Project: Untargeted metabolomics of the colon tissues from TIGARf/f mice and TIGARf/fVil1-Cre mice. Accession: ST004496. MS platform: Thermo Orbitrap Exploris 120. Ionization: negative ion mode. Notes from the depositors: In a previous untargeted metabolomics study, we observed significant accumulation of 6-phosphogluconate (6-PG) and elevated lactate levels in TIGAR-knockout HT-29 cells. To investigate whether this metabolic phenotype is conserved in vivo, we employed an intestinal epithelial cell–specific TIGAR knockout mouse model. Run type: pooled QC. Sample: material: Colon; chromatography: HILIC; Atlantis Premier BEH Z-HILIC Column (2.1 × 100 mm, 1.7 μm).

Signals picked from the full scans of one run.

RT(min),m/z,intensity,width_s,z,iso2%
5.32,301.065,3.7e6,5,1,-
5.32,200.056,3.0e6,8,-,-
5.32,96.970,1.7e6,2,-,-
5.32,330.077,8.1e5,7,-,-
5.32,464.055,6.1e5,2,-,-
5.32,272.733,4.8e5,5,3,-
5.32,148.053,4.8e5,1,-,-
5.32,218.067,3.8e6,5,1,-
5.32,569.065,2.0e6,2,1,-
5.32,336.001,1.4e6,2,-,-
5.32,78.958,8.3e5,4,-,-
5.32,214.072,7.0e5,4,-,-
5.32,262.039,7.0e5,3,-,-
5.32,679.824,5.2e5,1,-,-
5.32,273.345,4.0e5,3,-,-
5.32,317.039,3.9e5,5,-,-
5.33,597.074,4.4e6,2,1,6
5.33,614.124,9.2e5,2,-,-
5.33,404.057,9.1e5,4,-,-
5.33,353.004,7.6e5,2,-,-
5.33,585.039,4.1e5,2,-,-
5.33,130.087,4.0e5,15,-,-
5.33,428.057,3.4e6,2,1,-
5.33,777.207,9.8e5,2,-,-
5.33,73.030,4.9e5,6,-,-
5.34,200.056,5.0e6,1,1,-
5.34,71.014,4.5e6,4,1,-
5.34,321.985,2.3e6,2,1,-
5.34,163.025,2.0e6,3,-,-
5.34,248.969,1.4e6,3,-,-
5.34,444.031,7.6e5,2,-,-
5.34,280.013,6.7e5,2,-,-
5.34,351.015,5.5e5,7,-,-
5.34,450.039,5.3e5,2,-,-
5.34,543.133,4.5e5,1,-,-
5.34,608.171,4.0e5,2,-,-
5.34,70.030,3.9e5,6,-,-
5.34,124.007,3.8e6,1,-,-
5.34,105.019,3.5e6,2,-,-
5.34,89.024,2.7e6,2,-,-
